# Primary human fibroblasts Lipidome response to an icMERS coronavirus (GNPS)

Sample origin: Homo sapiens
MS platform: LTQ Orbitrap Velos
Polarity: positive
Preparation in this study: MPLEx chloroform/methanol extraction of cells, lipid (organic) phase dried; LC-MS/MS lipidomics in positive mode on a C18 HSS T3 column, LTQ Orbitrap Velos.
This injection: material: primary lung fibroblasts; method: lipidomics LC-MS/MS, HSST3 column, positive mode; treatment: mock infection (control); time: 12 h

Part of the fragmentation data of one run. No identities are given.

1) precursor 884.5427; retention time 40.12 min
ProductMz,Int.
227.2825,333
600.7186,196
602.5726,229
715.5844,150
796.5649,131
797.6362,999
799.8141,347
810.4255,144
821.5812,209
822.2836,173
824.8228,246
826.7393,196
834.3237,136
840.3685,114
849.8652,164
852.8112,174
866.8035,318
867.7096,514

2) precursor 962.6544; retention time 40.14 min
ProductMz,Int.
283.1505,216
309.1694,244
561.2408,344
780.9388,190
842.7283,220
864.5890,218
871.4421,999
878.5399,183
881.5771,208
888.8793,132
903.7784,324
904.6116,193
912.3203,216
913.5380,168
926.6118,151
927.7582,224
944.6309,412
946.0710,349

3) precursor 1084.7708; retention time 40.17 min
ProductMz,Int.
227.1838,439
255.2360,999
359.3279,56
387.4141,45
1067.8689,292

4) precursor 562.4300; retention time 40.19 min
ProductMz,Int.
362.1675,88
431.4280,86
467.1040,196
473.4685,98
474.4422,148
475.3873,285
476.4771,104
501.5592,86
502.5147,273
504.4574,186
518.4474,81
526.5970,127
527.4365,144
530.6320,110
543.6003,263
544.5393,999
545.4579,424
554.0095,84

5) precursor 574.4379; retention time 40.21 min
ProductMz,Int.
443.2930,74
445.3961,71
473.5147,130
474.4088,203
487.4446,85
501.4337,84
515.3845,212
516.4525,226
517.4688,299
519.3893,245
530.7396,70
531.4728,65
539.3909,125
540.4029,85
556.7733,229
557.6357,999
558.5257,250
566.6252,76

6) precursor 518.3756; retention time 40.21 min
ProductMz,Int.
361.1914,622
406.3272,35
417.2539,999
473.3162,529

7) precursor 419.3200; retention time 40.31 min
ProductMz,Int.
109.1011,43
123.1164,34
149.0226,200
305.1285,35
306.1324,129
307.1352,159
360.8371,44
362.1950,295
363.1978,999

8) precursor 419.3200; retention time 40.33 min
ProductMz,Int.
127.0965,260
148.9902,60
167.0094,74
261.0934,44
275.1992,317
293.2117,312
307.3436,31
361.2654,35
362.2764,308
363.2590,999
401.4453,188

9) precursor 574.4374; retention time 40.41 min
ProductMz,Int.
227.2771,157
255.2932,146
256.3019,112
472.6703,104
473.4717,552
489.5100,121
497.4070,121
514.5847,158
515.5049,310
516.4356,999
517.5817,137
518.4617,176
539.3910,156
542.5250,107
555.7261,346
556.6023,562
557.5249,407
565.6526,108

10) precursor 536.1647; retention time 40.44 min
ProductMz,Int.
147.0650,31
149.0444,516
167.0549,153
221.0836,107
223.0628,95
225.0422,36
239.0940,67
281.0504,594
299.0610,999
326.9644,50
341.0167,84
344.9752,217
359.0276,160
415.0353,462

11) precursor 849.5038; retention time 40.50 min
ProductMz,Int.
269.2862,76
293.2151,87
311.3007,103
383.3743,72
385.3940,999
387.3491,85
465.2789,86
603.6626,116
621.6299,74
677.5682,72
751.5824,91
757.6462,91
762.6730,159
775.7144,72
789.9479,78
805.7477,81
831.6484,726
832.6724,74

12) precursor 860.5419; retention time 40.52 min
ProductMz,Int.
653.6403,139
667.6414,207
674.9346,175
675.7412,830
730.5853,251
754.7128,131
770.8998,141
771.6991,191
773.7218,902
774.9528,205
779.4663,138
800.5692,188
801.6823,647
824.6464,325
828.6217,145
829.7400,158
842.7096,887
843.8052,999

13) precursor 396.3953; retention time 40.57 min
ProductMz,Int.
123.0625,33
211.2686,32
234.2737,33
239.2977,37
268.2959,47
281.3369,45
283.3499,33
285.3333,38
296.3625,36
298.3577,54
309.2394,73
337.3405,70
347.3555,47
350.4165,122
351.3480,55
364.4414,121
378.4148,999
379.4069,254

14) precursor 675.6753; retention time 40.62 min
ProductMz,Int.
136.8683,40
138.1270,94
139.1308,83
142.1317,38
146.8948,38
184.0727,999
185.0762,202
243.8044,39
255.2966,39
287.9181,41
297.9571,38
327.2452,43
395.7990,44
537.9083,39
545.2816,70
547.1729,37
563.4288,49
565.4749,37

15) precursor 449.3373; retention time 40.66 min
ProductMz,Int.
140.1560,36
323.2698,32
348.3786,34
375.3446,44
389.3220,83
391.2379,122
392.3318,55
393.2560,49
403.3790,35
405.4217,47
413.4430,70
419.4716,155
431.4441,999
432.3791,75
433.1884,80

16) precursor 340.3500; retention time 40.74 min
ProductMz,Int.
213.2238,31
270.2970,33
304.3532,234
305.3526,476
322.3856,500
323.3895,999

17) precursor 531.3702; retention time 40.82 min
ProductMz,Int.
255.2615,130
403.3665,114
418.5146,120
419.4701,215
449.4590,110
455.1074,87
457.3942,80
459.4125,246
471.5094,182
473.3476,215
474.4230,83
475.3663,912
487.3980,93
488.4015,84
496.2776,81
499.4380,91
512.6171,153
513.4864,999

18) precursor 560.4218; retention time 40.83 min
ProductMz,Int.
97.0650,31
123.0805,54
133.0855,52
138.1279,73
185.1665,31
195.0942,40
259.2597,30
269.0973,31
361.1903,37
397.3663,76
405.3667,35
417.2535,61
447.3627,48
468.4202,36
499.3142,107
500.3895,40
509.7264,31
517.3249,999

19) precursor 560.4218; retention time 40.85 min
ProductMz,Int.
363.3822,104
447.5457,97
472.5262,86
473.4943,270
474.6906,110
475.4021,86
484.4763,85
499.4350,595
500.3996,402
502.5103,145
504.4233,97
517.5373,830
524.7404,118
525.4892,162
541.5753,185
542.5142,999
543.4987,963
552.0852,83

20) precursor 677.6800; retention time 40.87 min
ProductMz,Int.
338.3701,542
339.3726,999
340.3818,591
617.6936,37
619.6130,44
621.5238,60
659.5862,152
660.6073,71
661.5830,103

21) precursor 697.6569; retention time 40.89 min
ProductMz,Int.
360.3611,141
361.1038,107
567.4687,122
573.6255,136
577.6804,128
599.6294,999
600.7508,311
609.4633,152
612.3945,108
623.5621,200
637.6367,417
638.6944,846
639.6077,260
663.6370,128
665.6135,226
679.6263,794
680.5189,502
681.3340,167

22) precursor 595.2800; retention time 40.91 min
ProductMz,Int.
239.1808,238
322.0241,234
535.3884,52
537.4462,51
539.3655,44
563.5272,37
576.3560,76
577.6190,355
578.2906,999

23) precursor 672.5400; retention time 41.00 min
ProductMz,Int.
475.4825,433
476.4643,33
500.5383,36
501.5218,78
560.5099,999
561.5743,37
612.6549,231
613.6351,41
655.6802,35
657.6528,32

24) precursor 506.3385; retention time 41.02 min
ProductMz,Int.
209.1176,52
283.3098,60
376.3801,63
408.3625,186
429.8305,39
446.4297,131
448.3384,109
450.2621,43
460.5630,57
463.7403,45
471.4972,56
474.5389,65
487.5282,51
488.5607,999
489.4412,230
490.1924,94
497.5844,105
500.7739,39

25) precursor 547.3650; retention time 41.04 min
ProductMz,Int.
171.1173,31
199.1085,602
227.1673,838
237.2360,35
460.5260,42
473.5327,35
488.5709,45
489.3631,203
490.6977,45
492.3295,32
501.4701,38
516.5432,86
529.6660,164
530.6036,390
531.4815,999

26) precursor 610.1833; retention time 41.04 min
ProductMz,Int.
149.0444,165
167.0549,52
221.0835,245
239.0940,165
266.9979,33
281.0504,118
285.0088,258
299.0609,200
344.9755,45
355.0687,999
400.9833,113
415.0350,102
418.9941,79

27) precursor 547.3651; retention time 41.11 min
ProductMz,Int.
415.3238,43
421.4936,47
435.4580,52
459.5545,97
473.5747,149
474.5280,40
487.4987,175
488.7453,40
489.5581,158
490.4160,64
491.4634,112
503.3710,102
511.5320,107
515.5418,71
528.8229,198
529.5402,999
530.5029,382
538.9121,61

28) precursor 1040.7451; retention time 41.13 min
ProductMz,Int.
227.1787,565
255.2455,999
387.3999,33
559.5103,33
1023.0192,33
1023.9530,272

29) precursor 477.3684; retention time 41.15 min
ProductMz,Int.
123.1378,34
389.4527,39
393.2434,37
401.4004,61
403.3972,53
416.2224,36
417.3094,105
419.4393,112
421.3871,133
431.4846,37
441.5348,71
442.3770,35
445.4970,151
447.5486,35
458.4836,71
459.5568,999
460.4079,264
468.1975,39

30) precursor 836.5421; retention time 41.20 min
ProductMz,Int.
208.0302,49
227.1666,164
283.2750,137
309.3220,49
357.1212,61
509.1380,40
629.6836,76
651.5925,999
696.5509,42
738.7048,79
748.6855,53
749.6249,440
751.7729,65
777.5994,333
778.6820,46
796.2188,42
818.6377,115
819.4360,47

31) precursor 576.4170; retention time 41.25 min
ProductMz,Int.
446.4615,62
463.5105,83
476.3730,78
491.4867,131
515.5740,78
516.5338,212
517.5504,66
518.4232,141
520.4504,98
521.4503,73
529.5608,69
540.3723,96
541.4124,125
544.5737,107
557.7509,418
558.6049,999
559.4338,667
560.4127,67

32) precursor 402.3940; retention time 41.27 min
ProductMz,Int.
97.0603,238
111.1105,69
113.0138,63
115.0483,999
123.1582,51
125.1122,66
127.1526,60
152.8624,48
191.0782,60
283.3504,158
319.3870,61
325.3030,60
342.2749,77
349.3483,45
355.3343,45
367.3273,112
384.3372,417
385.2757,448

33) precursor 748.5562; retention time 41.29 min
ProductMz,Int.
227.2057,999
255.2300,45
731.0696,147
731.6840,573

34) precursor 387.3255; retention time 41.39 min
ProductMz,Int.
173.0701,76
201.1097,999
219.0862,74
352.4131,71
369.2669,121
370.3361,303

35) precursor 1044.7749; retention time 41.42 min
ProductMz,Int.
227.1996,950
255.2309,999

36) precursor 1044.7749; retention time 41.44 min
ProductMz,Int.
227.1201,487
255.1914,999
299.3156,36
359.2685,45
387.3947,49
1026.4670,43
1027.8951,161

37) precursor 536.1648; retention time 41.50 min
ProductMz,Int.
147.0651,33
149.0444,510
167.0550,145
221.0835,108
223.0629,107
225.0420,37
239.0941,64
281.0504,608
299.0610,999
326.9646,47
341.0169,88
344.9753,195
359.0275,157
415.0354,472

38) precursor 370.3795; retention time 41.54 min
ProductMz,Int.
243.2090,31
282.1589,32
310.0826,73
314.3781,98
323.2545,53
328.2845,38
334.3555,53
335.4082,43
342.4011,218
352.3818,999
353.2493,337

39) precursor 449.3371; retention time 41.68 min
ProductMz,Int.
123.0611,55
351.4198,33
365.2054,38
375.4002,33
389.3612,88
393.3713,53
403.4032,30
413.4943,111
414.4117,36
419.4027,65
431.4429,999
432.4264,94
433.2337,31

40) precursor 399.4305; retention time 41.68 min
ProductMz,Int.
98.9840,78
101.0595,196
101.0960,86
111.0438,398
129.0543,361
143.0100,168
199.0723,717
213.0544,134
231.1738,173
267.1194,88
273.2209,88
299.1609,210
338.3755,103
339.3799,106
353.3599,95
369.3919,173
381.3173,77
381.3908,999

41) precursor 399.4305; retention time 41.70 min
ProductMz,Int.
129.0423,105
199.0312,130
231.1424,255
241.2233,40
255.1461,719
269.2085,53
273.1858,272
299.1581,999
300.1267,68
324.3916,33
339.2853,55
341.2121,33
343.3077,47
353.4107,95
357.3849,46
363.3197,38
381.3539,929
382.3149,132

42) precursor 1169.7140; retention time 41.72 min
ProductMz,Int.
309.3429,453
533.7630,323
668.2095,462
703.3284,526
815.5858,348
818.2126,377
860.1613,318
887.4915,412
969.8889,384
1019.7197,806
1025.1543,633
1039.1501,486
1081.7202,402
1084.9043,416
1133.6543,413
1137.0184,999
1151.6794,642
1153.2949,837

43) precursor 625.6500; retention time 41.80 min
ProductMz,Int.
312.3231,506
313.3369,999
314.3260,539
607.5322,43

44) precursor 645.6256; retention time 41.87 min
ProductMz,Int.
334.3190,999
533.5218,52
585.4813,33
587.6353,32
598.5954,43
627.5527,129
628.6065,42

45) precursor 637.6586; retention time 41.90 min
ProductMz,Int.
312.3706,216
326.3804,999
327.1404,54
581.3757,238
619.6169,62

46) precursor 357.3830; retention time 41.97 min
ProductMz,Int.
114.9991,59
133.1051,44
189.1788,38
227.1415,60
231.2447,62
245.1364,254
263.2784,34
269.1812,58
282.2410,43
298.2542,56
300.3418,49
301.3620,90
311.2758,50
312.3608,999
321.3740,43
338.7436,126
339.3857,430
340.3036,79

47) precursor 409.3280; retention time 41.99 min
ProductMz,Int.
125.1284,36
137.1715,35
151.0809,102
165.1366,53
191.2228,31
207.2652,38
249.2298,40
267.2839,39
293.2821,48
335.3575,36
349.3002,63
351.3997,51
363.4060,36
373.4078,177
391.4086,999
392.3334,68

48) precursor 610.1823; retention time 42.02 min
ProductMz,Int.
149.0444,160
167.0549,48
221.0836,251
239.0941,160
266.9980,31
281.0503,115
285.0089,264
299.0609,220
344.9750,41
355.0688,999
400.9836,103
415.0352,107
418.9941,75

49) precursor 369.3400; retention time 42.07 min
ProductMz,Int.
81.0807,59
95.1297,134
97.1347,186
109.1224,125
111.0623,122
123.1140,121
125.1259,65
137.0726,120
151.1353,63
277.3351,117
281.1941,62
295.2926,331
313.2813,999
323.3645,141
324.3559,914
327.2533,111
341.3889,915
351.4097,283

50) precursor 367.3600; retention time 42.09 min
ProductMz,Int.
123.1054,61
137.1142,33
153.1575,39
213.2093,33
241.2425,42
255.2939,69
267.2907,39
269.3358,48
279.3162,30
283.2669,74
293.2488,37
307.2441,37
309.2304,74
311.3031,140
325.3965,35
349.3738,999
350.3303,46

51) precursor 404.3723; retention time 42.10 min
ProductMz,Int.
95.0856,419
109.1009,900
115.0745,507
123.1159,849
137.1312,946
138.0908,869
149.0592,613
151.0966,999
266.9773,411
269.2256,369
315.1675,428
386.3113,666
386.3474,742
392.8953,423

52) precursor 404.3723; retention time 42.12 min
ProductMz,Int.
151.1399,290
152.1491,109
303.7100,51
320.3313,52
329.2002,63
330.2110,152
341.3076,73
342.4132,86
344.2701,142
345.3024,130
346.2280,133
347.3209,63
348.3297,109
358.4132,74
363.3520,71
369.3433,193
386.3954,755
387.3301,999

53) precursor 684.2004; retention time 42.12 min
ProductMz,Int.
149.0444,463
167.0550,151
184.0729,173
221.0835,367
223.0629,70
225.0422,407
239.0942,224
266.9983,50
281.0508,120
285.0088,357
299.0608,234
324.9858,57
341.0168,493
355.0686,326
359.0276,999
400.9832,111
418.9941,92
429.0881,70

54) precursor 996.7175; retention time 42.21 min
ProductMz,Int.
227.1735,651
255.2083,999
359.2544,35
622.2939,262
979.1731,94
979.8351,227

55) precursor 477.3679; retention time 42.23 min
ProductMz,Int.
151.1913,68
255.1702,49
271.1394,48
355.3499,37
389.3891,61
391.7331,40
403.4284,121
417.2703,129
418.2216,44
420.4679,38
421.4067,94
431.4442,56
432.7467,53
435.4230,36
442.4137,70
443.3578,36
459.4476,999
460.4192,443

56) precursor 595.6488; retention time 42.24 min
ProductMz,Int.
108.0444,70
184.0735,36
483.1911,198
483.2640,51
502.0992,41
539.2534,999
540.2577,74

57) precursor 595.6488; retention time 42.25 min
ProductMz,Int.
313.2655,52
437.3750,35
488.7286,31
493.3851,31
501.4327,33
503.5171,41
505.4316,40
506.3842,35
510.3934,32
535.5076,100
536.3947,51
537.5302,120
539.3271,999
540.3388,375
563.4677,39
577.5427,389
578.4408,231

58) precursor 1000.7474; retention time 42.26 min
ProductMz,Int.
227.1997,947
255.2309,999

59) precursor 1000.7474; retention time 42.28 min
ProductMz,Int.
227.2290,619
255.2147,999
256.0748,55
299.3293,37
359.3264,51
387.3774,48
915.6572,70
983.8987,147

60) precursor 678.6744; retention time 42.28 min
ProductMz,Int.
99.1106,32
121.0649,57
123.0803,34
133.0856,278
147.0791,61
149.0955,46
165.0895,53
177.1118,55
184.0727,999
247.2048,147
273.3293,36
291.2307,185
312.3489,37
323.2563,78
391.0122,35
396.2585,36
578.7072,35
626.3947,34
